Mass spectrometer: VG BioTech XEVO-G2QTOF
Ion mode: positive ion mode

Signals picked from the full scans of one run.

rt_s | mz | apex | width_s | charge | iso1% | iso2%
353 | 532.209 | 2.6e3 | 4 | - | - | -
353 | 1091.509 | 2.4e3 | 1 | - | - | -
353 | 533.206 | 1.1e3 | 1 | - | - | -
353 | 452.253 | 1.1e3 | 3 | 1 | 28 | -
353 | 567.226 | 5.2e4 | 5 | 1 | 32 | -
353 | 1089.508 | 8.6e3 | 4 | - | - | -
353 | 123.081 | 6.8e3 | 6 | 1 | 11 | -
353 | 1035.475 | 2.5e3 | 4 | - | - | -
353 | 1153.462 | 1.4e3 | 3 | - | - | -
353 | 1152.487 | 1.0e3 | 1 | - | - | -
353 | 735.309 | 1.1e3 | 3 | - | - | -
353 | 1055.492 | 1.1e3 | 2 | - | - | -
353 | 623.193 | 9.6e2 | 3 | 1 | 33 | -
353 | 125.096 | 7.7e3 | 6 | 1 | 11 | -
353 | 1017.469 | 1.1e3 | 1 | - | - | -
353 | 602.264 | 1.0e3 | 2 | 1 | 47 | -
354 | 283.168 | 1.3e3 | 1 | - | - | -
354 | 570.235 | 1.2e3 | 1 | - | - | -
354 | 532.204 | 1.5e3 | 1 | - | - | -
354 | 1072.518 | 2.6e3 | 1 | - | - | -
354 | 1091.520 | 1.3e3 | 1 | 1 | 39 | -
354 | 283.170 | 1.1e3 | 1 | - | - | -
355 | 1172.486 | 8.7e2 | 1 | - | - | -
355 | 602.267 | 1.0e3 | 2 | - | - | -
355 | 570.229 | 9.0e2 | 1 | - | - | -
356 | 1072.481 | 9.0e2 | 1 | - | - | -
356 | 1171.478 | 1.4e3 | 1 | - | - | -
357 | 1171.438 | 9.0e2 | 1 | - | - | -
357 | 1170.449 | 1.1e3 | 1 | - | - | -
357 | 381.139 | 1.1e3 | 1 | - | - | -
361 | 158.962 | 1.0e3 | 15 | - | - | -
362 | 485.258 | 1.3e3 | 1 | - | - | -
362 | 485.254 | 1.5e3 | 1 | - | - | -
363 | 169.084 | 2.0e3 | 1 | - | - | -
363 | 485.252 | 1.2e3 | 2 | - | - | -
370 | 569.242 | 9.1e2 | 3 | 1 | 37 | -
371 | 171.102 | 2.4e3 | 3 | 1 | 13 | -
373 | 535.242 | 9.2e2 | 2 | - | - | -
374 | 533.222 | 9.9e2 | 3 | - | - | -
374 | 551.233 | 5.6e3 | 4 | - | - | -
374 | 123.081 | 1.8e3 | 4 | 1 | 12 | -
374 | 435.256 | 1.4e3 | 4 | - | - | -
374 | 169.087 | 1.3e4 | 4 | 1 | 11 | -
374 | 471.275 | 2.6e3 | 4 | - | - | -
374 | 125.097 | 2.3e3 | 4 | 1 | 16 | -
374 | 1057.519 | 1.7e3 | 3 | 1 | 54 | 18
376 | 1137.478 | 2.3e3 | 3 | 1 | 59 | 29
376 | 552.236 | 1.5e3 | 3 | - | - | -
377 | 435.251 | 9.9e2 | 1 | 1 | 37 | -
379 | 158.961 | 9.6e2 | 4 | 1 | 9 | -
385 | 515.210 | 2.6e3 | 3 | - | - | -
391 | 171.102 | 2.7e3 | 3 | 1 | 13 | -
391 | 435.256 | 1.2e3 | 2 | - | - | -
395 | 158.962 | 9.5e2 | 25 | - | - | -
402 | 689.355 | 2.7e3 | 3 | - | - | -
402 | 750.378 | 9.5e2 | 3 | - | - | -
403 | 766.391 | 1.2e3 | 0 | - | - | -
403 | 690.358 | 9.8e2 | 3 | 1 | 30 | -
403 | 749.376 | 2.8e3 | 3 | - | - | -
403 | 423.290 | 4.7e3 | 3 | 1 | 29 | 6
403 | 766.408 | 1.0e3 | 1 | - | - | -
412 | 425.306 | 1.4e3 | 3 | 1 | 29 | -
413 | 532.325 | 1.4e3 | 1 | 1 | 34 | -
413 | 170.090 | 1.4e3 | 3 | - | - | -
413 | 284.605 | 1.1e3 | 1 | 2 | 26 | -
413 | 995.511 | 9.8e2 | 3 | - | - | -
413 | 1013.493 | 1.3e3 | 3 | - | - | -
413 | 470.262 | 6.1e3 | 4 | - | - | -
413 | 504.296 | 2.8e3 | 5 | 1 | 34 | 9
413 | 284.173 | 1.7e3 | 4 | - | - | -
414 | 974.533 | 1.4e4 | 3 | - | - | -
414 | 301.180 | 5.8e3 | 4 | 1 | 21 | -
414 | 758.350 | 8.8e2 | 2 | - | - | -
414 | 469.258 | 1.9e4 | 4 | - | - | -
414 | 169.086 | 1.3e4 | 4 | - | - | -
414 | 1011.485 | 4.8e3 | 3 | 1 | 61 | 18
414 | 471.267 | 1.2e3 | 3 | - | - | -
414 | 283.170 | 8.8e3 | 4 | - | - | -
414 | 265.159 | 2.9e3 | 3 | 1 | 22 | -
414 | 451.249 | 2.7e3 | 4 | 1 | 38 | -
414 | 123.081 | 2.0e3 | 3 | - | - | -
414 | 515.228 | 9.4e2 | 3 | 1 | 53 | -
414 | 758.364 | 8.8e2 | 2 | - | - | -
414 | 973.528 | 2.3e4 | 3 | - | - | -
414 | 975.536 | 4.7e3 | 3 | 1 | 26 | -
414 | 525.225 | 2.7e3 | 4 | - | - | -
414 | 283.607 | 2.6e3 | 4 | - | - | -
414 | 125.096 | 2.5e3 | 4 | 1 | 15 | -
414 | 759.357 | 8.8e2 | 2 | - | - | -
414 | 433.237 | 3.0e3 | 3 | - | - | -
414 | 284.605 | 1.0e3 | 2 | - | - | -
414 | 471.261 | 1.1e3 | 1 | - | - | -
414 | 434.239 | 1.1e3 | 2 | - | - | -
414 | 526.227 | 8.9e2 | 4 | - | - | -
415 | 532.327 | 1.7e3 | 3 | - | - | -
415 | 304.120 | 1.0e3 | 2 | - | - | -
417 | 532.332 | 9.8e2 | 1 | - | - | -
433 | 433.238 | 2.0e3 | 4 | 1 | 26 | -
435 | 451.250 | 1.1e3 | 3 | - | - | -
444 | 435.254 | 1.1e3 | 3 | - | - | -
447 | 177.055 | 6.6e3 | 4 | 1 | 13 | 2
447 | 149.024 | 5.9e3 | 4 | - | - | -
451 | 149.026 | 1.0e3 | 1 | - | - | -
462 | 172.170 | 1.6e3 | 3 | - | - | -
478 | 169.086 | 2.0e3 | 4 | - | - | -
478 | 285.184 | 1.7e3 | 3 | - | - | -
478 | 453.263 | 1.5e3 | 2 | - | - | -
479 | 453.270 | 9.3e2 | 1 | - | - | -
486 | 183.081 | 1.1e3 | 4 | - | - | -
547 | 520.331 | 1.2e3 | 1 | - | - | -
548 | 520.339 | 2.3e3 | 4 | - | - | -
549 | 520.347 | 1.2e3 | 2 | - | - | -
549 | 184.986 | 8.9e2 | 9 | - | - | -
561 | 139.988 | 8.9e2 | 8 | - | - | -
585 | 139.988 | 8.8e2 | 5 | - | - | -
590 | 184.985 | 1.0e3 | 4 | - | - | -
603 | 139.988 | 9.3e2 | 14 | - | - | -
606 | 184.986 | 1.3e3 | 24 | - | - | -
606 | 149.024 | 1.2e3 | 2 | - | - | -
607 | 149.021 | 9.9e2 | 1 | - | - | -
608 | 149.024 | 1.1e3 | 2 | - | - | -
609 | 184.984 | 9.2e2 | 1 | - | - | -
610 | 139.988 | 9.0e2 | 10 | - | - | -
626 | 90.507 | 8.9e2 | 15 | - | - | -
627 | 283.263 | 8.9e2 | 4 | - | - | -
633 | 184.985 | 8.7e2 | 1 | - | - | -
643 | 139.988 | 9.5e2 | 5 | - | - | -
644 | 111.020 | 5.7e3 | 134 | - | - | -
644 | 184.986 | 1.1e3 | 4 | - | - | -
644 | 112.018 | 2.6e3 | 90 | - | - | -
645 | 111.522 | 9.5e2 | 4 | - | - | -
653 | 598.630 | 2.1e3 | 3 | - | - | -
653 | 598.622 | 1.4e3 | 1 | - | - | -
654 | 599.635 | 1.0e3 | 3 | 1 | 36 | -
654 | 267.269 | 6.6e3 | 7 | 1 | 25 | -
656 | 626.663 | 2.3e3 | 1 | 1 | 56 | -
656 | 599.412 | 9.2e2 | 2 | 1 | 46 | -
656 | 268.276 | 1.4e3 | 1 | - | - | -
657 | 617.419 | 9.1e2 | 2 | - | - | -
657 | 268.270 | 1.2e3 | 1 | - | - | -
658 | 181.123 | 1.0e3 | 5 | - | - | -
658 | 268.274 | 1.0e3 | 3 | - | - | -
658 | 283.264 | 5.3e3 | 10 | - | - | -
658 | 149.024 | 1.2e3 | 10 | - | - | -
659 | 377.328 | 1.4e3 | 7 | - | - | -
659 | 281.246 | 1.5e3 | 1 | - | - | -
659 | 284.268 | 1.3e3 | 7 | - | - | -
660 | 171.150 | 8.9e2 | 3 | - | - | -
661 | 693.181 | 1.4e3 | 2 | 1 | 44 | -
661 | 731.136 | 9.2e2 | 2 | - | - | -
661 | 794.250 | 2.8e3 | 2 | - | - | -
661 | 777.252 | 2.3e3 | 2 | 1 | 35 | -
661 | 793.246 | 5.1e3 | 3 | - | - | -
661 | 693.192 | 1.1e3 | 1 | - | - | -
661 | 778.262 | 9.6e2 | 2 | - | - | -
661 | 777.269 | 9.1e2 | 1 | - | - | -
661 | 710.213 | 9.1e2 | 1 | - | - | -
663 | 338.343 | 6.5e3 | 4 | 1 | 27 | -
663 | 281.248 | 1.7e3 | 6 | - | - | -
663 | 171.149 | 8.9e2 | 4 | - | - | -
664 | 257.269 | 9.2e2 | 2 | - | - | -
664 | 256.264 | 4.8e3 | 2 | - | - | -
665 | 270.280 | 2.9e3 | 2 | 1 | 22 | -
665 | 257.265 | 1.1e3 | 1 | - | - | -
665 | 85.077 | 2.5e3 | 24 | - | - | -
665 | 149.931 | 4.0e3 | 33 | - | - | -
665 | 147.931 | 4.0e3 | 71 | - | - | -
666 | 622.277 | 1.1e3 | 2 | - | - | -
666 | 171.147 | 9.7e2 | 1 | - | - | -
667 | 621.271 | 3.2e3 | 2 | - | - | -
667 | 620.265 | 1.4e3 | 2 | - | - | -
667 | 224.167 | 1.0e3 | 5 | - | - | -
667 | 190.958 | 4.4e3 | 74 | - | - | -
667 | 282.280 | 4.2e3 | 3 | 1 | 22 | -
668 | 171.150 | 9.8e2 | 7 | - | - | -
668 | 621.276 | 1.0e3 | 1 | - | - | -
668 | 282.223 | 1.1e3 | 3 | - | - | -
669 | 146.981 | 1.2e3 | 4 | - | - | -
670 | 282.276 | 1.2e3 | 1 | - | - | -
670 | 188.958 | 4.8e3 | 110 | - | - | -
671 | 101.071 | 3.9e3 | 31 | - | - | -
671 | 593.277 | 3.0e3 | 2 | 1 | 36 | 13
672 | 146.981 | 1.3e3 | 13 | - | - | -
672 | 272.279 | 9.2e2 | 1 | - | - | -
672 | 271.275 | 4.8e3 | 3 | - | - | -
674 | 224.166 | 1.4e3 | 10 | - | - | -
675 | 104.107 | 8.8e2 | 5 | - | - | -
677 | 384.351 | 1.3e3 | 1 | - | - | -
678 | 422.303 | 1.7e3 | 5 | - | - | -
678 | 338.343 | 4.8e3 | 4 | - | - | -
678 | 384.347 | 1.3e3 | 2 | - | - | -
678 | 339.345 | 1.2e3 | 3 | - | - | -
679 | 224.164 | 1.1e3 | 2 | - | - | -
680 | 224.165 | 1.3e3 | 3 | - | - | -
680 | 525.224 | 9.8e2 | 3 | - | - | -
681 | 142.123 | 1.5e3 | 18 | - | - | -
684 | 608.290 | 8.7e2 | 1 | - | - | -
684 | 338.344 | 1.7e3 | 4 | - | - | -
685 | 607.294 | 4.8e3 | 3 | - | - | -
685 | 608.293 | 1.9e3 | 1 | - | - | -
685 | 645.252 | 9.9e2 | 3 | - | - | -
688 | 245.115 | 1.1e3 | 7 | - | - | -
688 | 310.311 | 1.3e3 | 2 | 1 | 24 | -
689 | 391.288 | 2.9e3 | 1 | - | - | -
689 | 310.315 | 9.7e2 | 1 | - | - | -
690 | 149.024 | 2.5e3 | 3 | 1 | 12 | -
690 | 167.034 | 9.2e2 | 3 | - | - | -
690 | 429.241 | 6.2e3 | 4 | - | - | -
690 | 281.296 | 1.7e3 | 3 | 1 | 25 | -
690 | 430.245 | 1.8e3 | 2 | 1 | 32 | 10
690 | 391.285 | 5.5e3 | 4 | 1 | 28 | 5
691 | 245.116 | 1.1e3 | 4 | - | - | -
691 | 279.159 | 9.8e2 | 2 | - | - | -
691 | 941.615 | 1.5e3 | 6 | - | - | -
691 | 898.603 | 1.1e3 | 1 | - | - | -
692 | 809.521 | 9.7e2 | 1 | - | - | -
692 | 430.238 | 9.4e2 | 2 | - | - | -
692 | 897.590 | 3.0e3 | 5 | - | - | -
692 | 942.626 | 9.0e2 | 3 | - | - | -
692 | 766.522 | 8.9e2 | 1 | - | - | -
692 | 392.287 | 9.7e2 | 1 | - | - | -
693 | 810.542 | 1.2e3 | 1 | - | - | -
693 | 898.585 | 1.6e3 | 3 | - | - | -
693 | 853.564 | 3.3e3 | 6 | 1 | 49 | -
693 | 765.512 | 3.1e3 | 6 | - | - | -
694 | 721.487 | 3.4e3 | 7 | 1 | 32 | -
694 | 766.513 | 1.4e3 | 5 | - | - | -
694 | 634.437 | 1.2e3 | 4 | - | - | -
695 | 809.538 | 3.4e3 | 7 | - | - | -
695 | 677.460 | 3.7e3 | 5 | - | - | -
695 | 678.473 | 1.3e3 | 1 | - | - | -
695 | 656.533 | 1.1e3 | 2 | - | - | -
695 | 633.435 | 3.6e3 | 4 | - | - | -
695 | 855.565 | 8.9e2 | 1 | - | - | -
695 | 678.462 | 1.3e3 | 3 | - | - | -
695 | 589.408 | 2.6e3 | 4 | - | - | -
696 | 612.504 | 1.1e3 | 3 | - | - | -
696 | 590.410 | 1.0e3 | 2 | - | - | -
696 | 897.589 | 2.2e3 | 3 | - | - | -
696 | 785.461 | 1.6e3 | 2 | 1 | 55 | -
697 | 766.521 | 1.3e3 | 2 | - | - | -
697 | 545.382 | 2.2e3 | 3 | - | - | -
697 | 457.328 | 1.2e3 | 3 | - | - | -
697 | 853.565 | 2.2e3 | 4 | - | - | -
697 | 853.546 | 1.3e3 | 1 | - | - | -
698 | 656.527 | 1.0e3 | 2 | - | - | -
698 | 677.478 | 1.2e3 | 1 | - | - | -
698 | 501.363 | 1.1e3 | 1 | - | - | -
698 | 809.546 | 1.7e3 | 1 | - | - | -
698 | 413.303 | 1.0e3 | 5 | - | - | -
698 | 766.512 | 8.9e2 | 1 | - | - | -
699 | 589.404 | 1.3e3 | 2 | - | - | -
699 | 854.576 | 9.7e2 | 1 | - | - | -
699 | 897.582 | 1.3e3 | 1 | 1 | 48 | 25
700 | 897.590 | 1.3e3 | 2 | - | - | -
700 | 853.552 | 1.3e3 | 1 | - | - | -
700 | 677.471 | 1.0e3 | 1 | - | - | -
700 | 853.581 | 9.0e2 | 1 | - | - | -
701 | 677.461 | 1.1e3 | 1 | - | - | -
701 | 853.570 | 1.2e3 | 1 | - | - | -
702 | 765.510 | 9.1e2 | 1 | - | - | -
702 | 853.559 | 1.2e3 | 1 | 1 | 35 | -
703 | 457.270 | 1.1e3 | 1 | - | - | -
703 | 721.483 | 9.2e2 | 1 | 1 | 29 | -
704 | 457.270 | 1.3e3 | 1 | - | - | -
706 | 245.116 | 1.5e3 | 13 | - | - | -
708 | 637.410 | 8.9e2 | 2 | - | - | -
712 | 813.493 | 1.1e3 | 2 | - | - | -
713 | 245.112 | 1.0e3 | 1 | - | - | -
714 | 245.116 | 1.4e3 | 13 | - | - | -
714 | 338.341 | 2.1e4 | 3 | 1 | 27 | -
718 | 881.594 | 1.6e3 | 6 | 1 | 35 | -
719 | 925.617 | 1.4e3 | 1 | - | - | -
719 | 837.566 | 1.1e3 | 3 | 1 | 64 | -
720 | 925.623 | 1.2e3 | 1 | 1 | 73 | 27
720 | 881.580 | 1.3e3 | 1 | - | - | -
720 | 837.576 | 1.3e3 | 3 | - | - | -
720 | 793.544 | 1.4e3 | 4 | - | - | -
721 | 749.515 | 1.6e3 | 4 | - | - | -
721 | 661.464 | 1.1e3 | 5 | - | - | -
721 | 837.561 | 1.3e3 | 1 | - | - | -
721 | 749.530 | 9.9e2 | 2 | - | - | -
721 | 925.621 | 1.2e3 | 1 | - | - | -
723 | 705.492 | 1.3e3 | 6 | - | - | -
723 | 749.520 | 1.1e3 | 3 | - | - | -
723 | 793.550 | 1.1e3 | 2 | 1 | 62 | -
725 | 245.116 | 1.3e3 | 24 | 1 | 14 | -
728 | 465.334 | 2.0e3 | 7 | - | - | -
732 | 289.142 | 1.0e3 | 2 | - | - | -
747 | 245.116 | 1.3e3 | 22 | - | - | -
749 | 557.096 | 1.5e3 | 7 | 1 | 52 | -
749 | 536.167 | 9.6e2 | 4 | - | - | -
755 | 144.983 | 3.3e3 | 5 | - | - | -
755 | 557.092 | 1.0e3 | 1 | - | - | -
755 | 146.981 | 1.6e3 | 4 | 1 | 8 | -
755 | 153.139 | 1.3e3 | 7 | - | - | -
757 | 102.128 | 3.0e3 | 7 | - | - | -
759 | 104.107 | 1.1e3 | 5 | 1 | 13 | -
766 | 142.123 | 2.2e3 | 3 | 1 | 11 | -
766 | 184.986 | 4.1e4 | 1 | 1 | 6 | 41
766 | 140.996 | 1.1e4 | 1 | - | - | -
766 | 143.959 | 5.1e3 | 0 | - | - | -
766 | 151.035 | 3.9e3 | 1 | - | - | -
766 | 365.107 | 3.9e3 | 1 | 1 | 13 | 4
766 | 188.979 | 2.5e3 | 1 | - | - | -
766 | 187.982 | 1.2e3 | 1 | - | - | -
767 | 381.080 | 1.4e4 | 1 | 1 | 11 | 10
767 | 106.087 | 7.4e3 | 1 | - | - | -
767 | 223.989 | 6.5e3 | 2 | - | - | -
767 | 145.954 | 2.1e3 | 1 | - | - | -
767 | 176.092 | 1.4e3 | 2 | - | - | -
767 | 337.092 | 8.8e2 | 1 | - | - | -
767 | 160.098 | 1.5e3 | 1 | - | - | -
767 | 178.991 | 1.4e3 | 2 | - | - | -
767 | 354.931 | 1.5e3 | 1 | - | - | -
767 | 224.991 | 1.2e3 | 2 | 1 | 24 | -
767 | 220.540 | 9.4e2 | 1 | - | - | -
767 | 182.962 | 3.6e3 | 2 | 1 | 21 | -
767 | 313.904 | 1.2e3 | 1 | 1 | 27 | -
767 | 130.050 | 1.5e3 | 2 | - | - | -
767 | 445.052 | 1.3e3 | 1 | - | - | -
767 | 302.898 | 1.3e3 | 1 | - | - | -
767 | 94.045 | 1.6e3 | 1 | - | - | -
767 | 465.171 | 1.2e3 | 2 | 1 | 33 | 59
767 | 148.061 | 1.2e3 | 2 | - | - | -
767 | 181.990 | 1.2e3 | 2 | - | - | -
767 | 110.009 | 8.8e2 | 1 | - | - | -
768 | 291.890 | 1.6e3 | 1 | - | - | -
768 | 140.996 | 8.9e3 | 2 | 1 | 4 | 43
768 | 111.522 | 6.6e3 | 2 | - | - | -
768 | 293.886 | 1.5e3 | 1 | - | - | -
768 | 154.966 | 9.6e2 | 4 | - | - | -
768 | 111.021 | 5.2e4 | 3 | - | - | -
768 | 184.986 | 3.4e4 | 2 | 1 | 7 | 40
768 | 139.988 | 1.3e4 | 2 | - | - | -
768 | 90.507 | 9.6e3 | 2 | - | - | -
768 | 141.984 | 5.2e3 | 2 | - | - | -
768 | 113.017 | 3.8e3 | 3 | - | - | -
768 | 156.991 | 2.6e3 | 3 | - | - | -
768 | 145.955 | 2.2e3 | 1 | - | - | -
768 | 195.994 | 1.7e3 | 3 | 1 | 17 | -
768 | 158.987 | 1.2e3 | 3 | 1 | 15 | -
768 | 112.018 | 2.2e4 | 3 | - | - | -
768 | 143.959 | 5.1e3 | 2 | - | - | -
768 | 112.519 | 3.8e3 | 3 | - | - | -
768 | 182.985 | 1.4e3 | 2 | - | - | -
768 | 114.017 | 1.1e3 | 2 | - | - | -
768 | 91.505 | 4.1e3 | 2 | - | - | -
768 | 115.965 | 1.4e3 | 3 | - | - | -
768 | 176.954 | 9.2e2 | 1 | - | - | -
768 | 131.533 | 2.1e3 | 3 | - | - | -
768 | 91.008 | 9.6e2 | 2 | - | - | -
769 | 201.977 | 1.3e3 | 2 | - | - | -
769 | 154.968 | 8.8e2 | 2 | - | - | -
769 | 99.513 | 1.0e3 | 2 | - | - | -
769 | 256.916 | 8.8e2 | 2 | 1 | 24 | -
772 | 126.972 | 1.4e3 | 4 | - | - | -
772 | 158.002 | 1.0e3 | 2 | - | - | -
772 | 165.983 | 9.9e2 | 8 | - | - | -
773 | 158.004 | 1.2e3 | 3 | - | - | -
773 | 167.999 | 1.2e3 | 5 | - | - | -
773 | 174.956 | 1.0e3 | 1 | - | - | -
775 | 241.886 | 1.1e3 | 2 | 1 | 15 | 24
775 | 256.918 | 1.1e3 | 2 | - | - | -
776 | 254.917 | 1.2e3 | 3 | - | - | -
776 | 169.975 | 1.1e3 | 1 | - | - | -
776 | 282.912 | 1.4e3 | 5 | 1 | 20 | -
777 | 241.884 | 2.0e3 | 6 | - | - | -
778 | 169.979 | 1.4e3 | 3 | - | - | -
779 | 169.975 | 1.4e3 | 3 | - | - | -
780 | 110.020 | 5.8e3 | 11 | - | - | -
780 | 89.507 | 1.8e3 | 7 | - | - | -
782 | 113.964 | 2.8e3 | 23 | - | - | -
783 | 154.991 | 2.3e3 | 11 | - | - | -
783 | 171.994 | 9.7e2 | 5 | - | - | -
784 | 182.986 | 4.1e3 | 21 | - | - | -
785 | 184.986 | 1.2e3 | 5 | - | - | -
785 | 169.978 | 1.5e3 | 4 | - | - | -
785 | 182.962 | 8.7e2 | 1 | - | - | -
787 | 202.952 | 9.3e2 | 5 | - | - | -
787 | 169.977 | 1.1e3 | 5 | - | - | -
788 | 171.993 | 1.2e3 | 9 | 1 | 13 | -
792 | 111.021 | 1.0e3 | 4 | - | - | -
793 | 130.967 | 3.3e3 | 30 | 1 | 6 | -
794 | 158.962 | 6.6e3 | 35 | - | - | -
796 | 186.957 | 2.2e3 | 20 | - | - | -
799 | 128.951 | 1.8e3 | 34 | - | - | -
804 | 186.954 | 1.2e3 | 1 | - | - | -
811 | 159.967 | 1.0e3 | 2 | - | - | -
812 | 186.957 | 1.5e3 | 10 | - | - | -
819 | 135.948 | 1.0e3 | 1 | - | - | -
819 | 159.970 | 9.6e2 | 2 | - | - | -
821 | 159.969 | 1.0e3 | 2 | - | - | -
843 | 118.943 | 2.3e3 | 28 | - | - | -
844 | 163.941 | 9.9e2 | 9 | - | - | -
862 | 186.957 | 1.5e3 | 20 | - | - | -
864 | 163.941 | 1.1e3 | 24 | - | - | -
894 | 186.959 | 1.2e3 | 1 | - | - | -
